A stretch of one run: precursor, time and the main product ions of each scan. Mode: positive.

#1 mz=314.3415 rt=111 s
149.024	9
150.026	3
205.100	8
220.121	15
235.166	21
254.248	45
255.231	5
272.161	5
272.260	32
314.340	100

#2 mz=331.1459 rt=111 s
149.024	8
150.025	6
205.099	7
220.124	56
223.147	7
235.148	100
254.248	13
272.255	11
314.341	78
331.146	10

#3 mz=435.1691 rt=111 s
147.020	11
165.030	23
183.041	32
220.124	24
229.002	75
235.147	34
314.342	25
341.266	100
379.110	11
435.170	89

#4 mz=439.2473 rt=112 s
135.081	16
165.032	30
183.040	29
229.003	83
235.147	20
314.344	20
341.266	66
379.107	15
435.171	100
439.251	76

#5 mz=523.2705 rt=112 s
59.062	7
124.999	9
184.072	100
258.110	2
327.288	9
433.273	3
492.343	22
510.357	53
523.267	13

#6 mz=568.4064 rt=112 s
104.107	2
184.072	11
327.289	5
473.264	33
492.343	6
510.355	100
532.338	30
568.409	12

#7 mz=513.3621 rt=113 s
104.110	2
184.073	14
185.076	9
186.079	10
187.080	2
328.206	2
330.297	1
457.152	61
495.356	6
513.366	100

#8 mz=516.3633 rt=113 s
184.073	11
185.078	6
186.077	7
187.084	3
457.149	64
457.290	13
495.350	4
513.211	18
513.361	100
516.362	46

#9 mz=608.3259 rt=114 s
104.107	3
297.240	2
463.212	3
489.231	6
492.276	6
531.271	3
548.306	27
575.309	10
575.412	100
608.323	94

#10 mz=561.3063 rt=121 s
59.063	4
125.000	6
184.073	82
258.110	2
327.291	8
433.274	3
492.343	28
510.356	100
561.308	16

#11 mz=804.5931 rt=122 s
133.086	3
177.112	2
589.327	88
591.356	13
804.604	100

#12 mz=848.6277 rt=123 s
133.085	3
177.112	3
589.327	12
591.358	8
635.383	10
804.603	75
848.630	100

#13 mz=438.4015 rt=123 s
89.061	10
133.086	24
151.096	3
177.112	7
195.122	4
239.149	100
421.353	45

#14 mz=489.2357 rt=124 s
147.021	12
165.030	5
175.015	3
239.150	28
241.062	3
321.029	39
377.092	100
421.353	19
433.154	83
438.379	32

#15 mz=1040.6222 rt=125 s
510.356	84
531.276	2
553.256	16
618.378	100
1040.617	20

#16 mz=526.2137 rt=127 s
283.174	20
327.200	14
453.122	20
465.379	11
482.402	55
487.237	17
487.362	100
509.183	87
509.403	14
526.208	7

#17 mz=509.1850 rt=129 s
223.054	2
321.029	3
377.089	3
399.307	4
433.150	19
443.335	100
453.123	3
509.185	18

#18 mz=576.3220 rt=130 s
88.113	16
119.085	10
443.334	10
455.140	9
509.188	5
511.198	24
511.359	5
531.275	17
569.231	95
576.325	100

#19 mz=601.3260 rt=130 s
71.062	18
397.197	4
443.333	6
455.136	4
511.200	13
511.361	4
531.276	20
569.232	63
576.326	100
601.326	36

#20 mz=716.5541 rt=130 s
133.086	6
177.111	3
503.306	17
531.273	2
569.227	6
576.322	9
601.325	5
632.392	24
699.527	2
716.551	100

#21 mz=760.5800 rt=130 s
133.086	7
177.111	5
503.308	17
547.333	13
569.229	2
576.325	3
632.392	11
699.529	2
716.552	85
760.577	100

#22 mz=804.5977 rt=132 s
133.086	3
177.113	3
459.280	21
655.502	2
672.526	100
804.605	34

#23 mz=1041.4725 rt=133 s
459.282	10
510.358	4
511.352	4
553.258	36
591.361	5
672.523	79
787.578	3
804.467	3
804.596	100
1041.471	21

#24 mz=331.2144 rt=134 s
91.055	2
149.021	4
150.026	3
220.122	3
235.148	2
301.141	100
301.211	92
314.147	4

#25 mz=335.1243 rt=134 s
149.020	7
151.096	4
301.140	48
301.210	37
331.138	4
331.212	24
333.198	7
333.237	12
333.286	6
335.126	100

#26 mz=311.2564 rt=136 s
133.066	3
171.115	4
189.127	5
193.077	3
221.115	3
243.125	4
269.149	3
295.130	5
295.198	26
311.256	100

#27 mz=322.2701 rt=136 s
149.023	47
205.086	15
295.192	6
295.218	5
311.146	4
311.257	62
313.135	7
313.153	6
313.204	100
322.275	61

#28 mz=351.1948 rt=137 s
89.059	4
133.085	5
151.096	100
152.100	16
311.256	7
313.209	9
322.273	13
331.217	8
333.302	29
334.301	9

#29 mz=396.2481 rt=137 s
149.023	19
295.192	20
313.205	100
331.215	51
336.221	6
355.218	11
355.283	56
373.230	8
391.283	9
391.320	5

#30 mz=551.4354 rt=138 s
119.085	3
313.204	11
331.215	7
341.307	4
487.280	49
534.290	7
546.355	100
551.433	10

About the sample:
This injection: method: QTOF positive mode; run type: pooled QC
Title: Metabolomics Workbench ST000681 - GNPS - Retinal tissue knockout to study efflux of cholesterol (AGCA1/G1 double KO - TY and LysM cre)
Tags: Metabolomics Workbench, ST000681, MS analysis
